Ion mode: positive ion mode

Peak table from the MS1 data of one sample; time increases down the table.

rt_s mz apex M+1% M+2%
22 284.081 1.1e4 - -
22 370.077 1.1e4 - -
22 257.003 5.4e3 - -
22 97.028 3.4e3 - -
22 114.065 1.6e4 - -
22 170.035 7.3e3 - -
22 190.108 3.5e3 - -
23 274.093 1.1e4 - -
23 136.047 9.0e3 - -
23 471.062 8.7e3 13 -
23 543.140 7.8e3 25 -
23 154.058 4.6e3 - -
23 509.017 3.3e3 - -
23 102.091 2.2e4 - -
23 332.096 1.5e4 - -
23 298.055 1.4e4 - -
23 487.033 9.6e3 - -
23 264.118 6.2e3 - -
23 308.093 6.1e3 - -
23 348.070 5.6e3 - -
23 689.219 2.2e4 - -
23 345.216 1.8e4 21 -
23 851.275 1.4e4 30 -
23 202.131 1.3e4 - -
23 705.194 8.0e3 - -
23 329.193 6.4e3 28 -
23 343.210 6.3e3 - -
23 233.027 5.2e3 - -
23 430.238 4.8e3 - -
23 867.248 4.8e3 33 -
23 360.226 4.6e3 - -
23 429.738 3.6e3 - -
23 400.235 3.3e3 - -
23 286.695 3.2e3 - -
24 188.128 1.4e4 16 -
24 374.209 1.3e4 - -
24 361.186 1.2e4 - -
24 112.050 1.1e4 - -
24 443.194 1.0e4 21 -
24 299.087 8.0e3 - -
24 324.058 5.0e3 - -
24 375.222 4.7e3 30 -
24 346.040 4.5e3 - -
24 314.086 4.5e3 - -
24 416.247 4.4e3 - -
24 238.165 4.3e3 - -
24 315.062 4.0e3 - -
24 303.206 3.1e3 - -
24 192.160 8.3e3 - -
24 139.050 6.8e3 - -
24 172.132 6.6e3 - -
24 278.105 3.3e3 - -
24 145.050 1.1e4 - -
24 204.380 1.0e4 - -
24 146.027 4.8e3 - -
24 199.190 4.1e3 - -
24 405.212 4.1e3 - -
25 191.974 6.6e3 - -
25 172.957 5.1e3 - -
25 207.989 3.6e3 - -
25 179.990 3.3e3 - -
25 161.980 6.3e3 18 -
25 202.037 4.8e3 - -
25 131.929 4.4e3 - -
25 223.962 3.6e3 - -
25 161.982 5.5e3 20 -
25 193.930 4.7e3 - -
25 124.086 4.0e3 - -
25 249.046 3.8e3 23 -
26 136.931 1.9e4 - -
26 204.997 5.5e3 - -
26 265.023 2.0e4 - -
26 236.073 1.8e4 - -
26 218.151 7.5e3 14 -
26 130.525 6.2e3 - -
26 229.152 4.7e3 - -
26 185.115 3.7e3 - -
27 218.983 9.4e3 - -
27 139.531 5.6e3 - -
27 298.049 5.5e3 - -
27 195.968 1.4e4 - -
28 169.036 4.2e3 - -
28 223.962 3.1e3 - -
29 172.975 4.4e3 - -
29 236.999 3.4e3 - -
29 255.010 3.1e3 - -
30 156.041 7.5e3 - -
30 112.977 3.7e3 - -
30 128.950 1.4e4 - -
30 123.040 5.1e3 - -
31 118.122 5.0e3 - -
31 185.022 4.9e3 - -
31 139.017 4.6e3 - -
31 255.945 4.5e3 - -
31 111.009 3.5e3 - -
31 159.028 3.3e3 - -
31 142.976 8.8e3 - -
31 167.012 6.6e3 - -
31 159.968 6.6e3 - -
31 182.985 3.2e3 - -
31 141.001 2.0e4 - -
31 198.941 1.6e4 - -
31 77.039 1.6e4 - -
31 280.100 1.3e4 - -
31 88.022 1.3e4 - -
31 273.955 1.1e4 - -
31 231.909 8.6e3 - -
31 151.036 7.9e3 - -
31 302.078 3.5e3 - -
32 112.006 4.3e3 - -
32 160.132 1.1e4 - -
32 202.038 8.4e3 - -
32 136.060 3.7e3 - -
32 434.118 9.1e3 42 -
32 258.944 5.5e3 - -
33 515.144 9.9e3 44 -
33 186.111 9.2e3 - -
33 196.984 5.0e3 - -
33 241.976 3.4e3 - -
33 851.261 3.1e3 - -
33 139.049 1.6e4 - -
33 112.050 1.4e4 - -
33 113.034 1.3e4 - -
33 361.181 8.4e3 - -
33 226.958 1.8e4 - -
33 203.044 1.5e4 - -
33 316.989 5.6e3 - -
33 192.159 5.5e3 - -
33 324.056 4.7e3 - -
33 146.995 4.7e3 - -
33 230.004 3.7e3 - -
34 110.974 2.2e4 - -
34 128.985 2.0e4 - -
34 136.023 1.5e4 - -
34 309.049 1.4e4 - -
34 119.018 1.1e4 - -
34 234.028 7.5e3 - -
34 154.034 7.4e3 - -
34 393.001 7.3e3 - -
34 167.510 7.0e3 - -
34 183.006 6.9e3 - -
34 173.011 6.7e3 - -
34 206.033 6.7e3 - -
34 191.979 6.5e3 - -
34 260.043 5.4e3 - -
34 315.023 4.8e3 - -
34 459.007 4.4e3 - -
34 377.022 4.2e3 - -
34 353.011 4.1e3 - -
34 248.062 3.8e3 - -
34 596.170 3.3e3 43 -
34 297.013 1.1e4 - -
34 158.504 8.4e3 - -
34 252.988 7.8e3 - -
34 174.002 6.1e3 11 -
34 206.031 5.7e3 - -
34 365.005 5.3e3 14 -
34 424.991 4.8e3 - -
34 180.544 4.6e3 - -
34 244.968 4.0e3 - -
34 211.035 3.8e3 - -
34 185.027 3.5e3 - -
34 354.936 3.4e3 - -
34 339.006 3.1e3 - -
34 374.202 1.0e4 - -
34 145.048 7.8e3 - -
34 320.978 3.8e3 - -
34 144.101 3.7e3 - -
34 302.969 1.1e4 - -
34 148.042 5.8e3 - -
34 362.009 4.1e3 - -
35 96.043 3.5e3 - -
36 258.946 7.6e3 - -
36 324.047 4.0e3 - -
36 193.001 9.9e3 - -
36 237.989 1.4e4 - -
36 137.320 1.1e4 - -
36 272.967 6.6e3 - -
37 205.020 8.6e3 - -
37 295.063 7.4e3 - -
37 117.519 5.2e3 - -
37 108.512 3.6e3 - -
37 443.189 5.9e3 20 -
38 139.986 4.2e3 - -
38 257.979 3.2e3 - -
38 128.951 1.5e4 - -
38 165.044 4.8e3 21 -
39 218.977 4.4e3 - -
39 203.034 5.1e3 - -
39 229.152 6.7e3 - -
40 241.976 3.3e3 - -
40 112.977 3.6e3 - -
41 136.014 8.4e3 - -
41 282.119 6.4e3 11 -
41 232.013 6.0e3 - -
41 185.023 4.1e3 - -
41 405.207 3.9e3 - -
42 236.992 1.8e4 - -
42 130.049 1.6e4 - -
42 158.153 3.2e3 13 -
42 232.010 6.4e3 - -
42 273.038 5.5e3 - -
42 227.032 4.0e3 - -
42 167.997 3.4e3 - -
42 290.133 4.9e3 19 -
43 255.006 4.7e3 - -
43 348.068 7.8e3 13 -
44 218.974 4.4e3 - -
45 130.966 1.3e4 - -
45 156.041 6.0e3 17 -
45 255.945 5.9e3 - -
45 239.966 3.2e3 - -
45 185.023 4.8e3 - -
45 273.955 9.7e3 - -
45 165.047 6.1e3 - -
45 248.149 9.9e3 - -
46 218.151 8.4e3 14 -
46 185.113 5.0e3 - -
46 126.994 3.7e3 - -
46 255.942 6.2e3 - -
46 169.044 3.3e3 - -
47 203.034 7.3e3 - -
47 185.559 3.3e3 - -
47 162.006 3.5e3 - -
48 257.975 5.3e3 - -
48 145.000 3.5e3 - -
48 130.015 3.4e3 - -
49 206.048 6.2e3 - -
49 357.080 3.5e3 - -
49 118.121 6.5e3 - -
49 218.974 4.6e3 - -
49 126.989 3.5e3 - -
50 231.904 3.7e3 - -
50 346.019 5.0e3 - -
50 181.025 5.9e3 - -
50 236.992 3.4e3 - -
51 203.007 1.2e4 - -
51 210.017 3.3e3 - -
51 152.056 8.9e3 - -
51 313.051 7.4e3 20 24
51 220.023 5.6e3 - -
52 113.034 1.3e4 - -
52 171.534 1.2e4 - -
52 283.024 8.8e3 - -
52 162.529 8.2e3 - -
52 196.986 3.1e3 - -
52 192.007 4.6e3 - -
52 347.037 4.3e3 - -
52 464.096 4.1e3 25 -
52 301.074 4.1e3 32 -
53 91.054 2.1e4 7 -
53 118.064 6.6e3 - -
53 317.996 6.0e3 - -
53 121.064 5.9e3 - -
53 95.049 2.3e4 6 -
53 401.098 4.6e3 - -
53 204.062 8.2e3 - -
53 220.026 6.1e3 - -
53 349.986 4.3e3 - -
55 236.999 3.8e3 - -
55 218.974 4.0e3 - -
56 279.092 8.4e3 - -
56 86.096 1.4e4 6 -
56 132.101 1.4e4 - -
56 216.053 1.4e4 9 -
56 344.057 6.0e3 20 -
56 322.075 5.9e3 - -
56 360.022 5.4e3 - -
56 189.521 4.8e3 - -
56 180.515 4.1e3 - -
57 205.063 7.5e3 - -
57 123.040 8.2e3 - -
57 248.149 4.3e3 - -
58 129.979 3.5e3 - -
58 255.945 6.8e3 - -
58 126.992 3.6e3 - -
59 218.977 4.1e3 - -
59 272.936 4.1e3 - -
59 176.037 3.2e3 - -
61 318.017 3.5e3 - -
61 359.043 3.5e3 - -
61 347.149 8.5e3 - -
61 301.141 8.1e3 15 -
61 234.062 7.1e3 - -
61 275.090 5.7e3 - -
61 432.237 5.4e3 17 -
61 200.076 5.3e3 - -
61 327.053 4.0e3 - -
61 399.111 3.8e3 - -
61 364.137 3.1e3 - -
61 140.999 1.9e4 - -
61 77.038 1.6e4 - -
61 198.939 1.5e4 - -
61 318.879 1.2e4 - -
61 100.112 1.1e4 - -
61 299.043 9.0e3 - -
61 350.835 9.0e3 - -
61 231.908 8.9e3 - -
61 91.054 8.1e3 - -
61 280.096 7.7e3 - -
61 101.949 4.2e3 - -
61 192.941 3.9e3 - -
61 232.026 3.4e3 - -
62 233.043 6.4e3 - -
62 470.183 4.0e3 23 -
62 300.005 6.4e3 - -
63 239.966 3.4e3 - -
63 241.976 3.1e3 - -
64 165.047 7.1e3 - -
64 385.126 6.2e3 - -
64 345.028 4.1e3 30 -
64 170.064 3.1e3 23 -
64 326.057 1.3e4 24 -
64 613.159 3.2e3 - -
65 301.075 3.1e3 - -
65 255.942 7.2e3 - -
65 257.975 6.4e3 - -
66 272.933 4.5e3 - -
66 111.009 4.4e3 - -
66 255.945 7.1e3 - -
67 241.976 3.3e3 - -
67 239.969 3.6e3 - -
67 189.006 3.3e3 - -
69 176.554 4.3e3 - -
70 255.942 7.8e3 - -
70 215.092 7.1e3 - -
70 236.995 3.7e3 - -
70 145.001 3.7e3 - -
70 239.966 3.6e3 - -
71 162.006 4.1e3 - -
71 129.978 3.5e3 - -
71 175.047 3.1e3 - -
72 255.945 7.8e3 - -
72 274.965 3.6e3 - -
72 126.989 4.2e3 - -
72 257.979 6.2e3 - -
72 272.933 5.4e3 - -
72 130.015 3.6e3 - -
73 239.962 3.8e3 - -
73 101.948 3.1e3 - -
74 272.936 4.9e3 - -
74 218.151 1.1e4 - -
74 184.002 5.2e3 - -
74 236.995 4.1e3 - -
76 272.933 4.5e3 - -
78 241.979 3.2e3 - -
78 255.945 8.2e3 - -
78 158.961 6.2e3 - -
78 182.984 3.2e3 - -
79 218.974 4.6e3 - -
79 216.086 3.2e3 - -
79 307.907 3.4e3 - -
80 272.936 5.0e3 - -
80 239.966 3.9e3 22 -
80 218.148 1.2e4 14 -
80 184.002 5.2e3 - -
81 273.955 1.3e4 - -
81 218.151 1.3e4 - -
81 185.113 5.6e3 - -
81 137.970 3.4e3 - -
81 279.910 3.1e3 - -
81 195.960 4.6e3 - -
81 145.000 3.8e3 - -
82 220.169 3.4e3 - -
82 218.974 4.2e3 - -
83 220.023 6.4e3 - -
83 232.927 6.0e3 - -
84 274.965 3.5e3 - -
84 167.549 3.4e3 - -
84 255.006 3.6e3 - -
85 169.045 3.5e3 - -
85 272.933 4.9e3 - -
85 186.050 3.2e3 - -
86 112.006 4.4e3 - -
86 257.975 6.9e3 - -
88 231.907 4.2e3 - -
88 241.976 3.2e3 - -
88 308.046 9.4e3 - -
89 322.055 3.8e3 - -
90 306.080 1.5e4 - -
90 269.086 7.5e3 12 -
90 135.030 3.8e3 - -
90 284.099 1.2e4 12 -
90 370.029 5.2e3 - -
90 337.063 4.5e3 - -
90 574.162 1.0e4 25 -
90 193.003 7.6e3 - -
90 429.067 6.2e3 - -
90 154.021 5.6e3 21 -
90 621.119 3.5e3 52 -
91 159.027 1.6e4 - -
91 371.050 1.2e4 - -
91 559.392 9.6e3 - -
91 229.152 5.6e3 - -
91 293.071 4.5e3 - -
91 483.001 4.4e3 29 -
91 205.020 4.0e3 - -
91 638.109 3.8e3 24 -
91 216.017 3.6e3 - -
91 119.035 1.0e4 - -
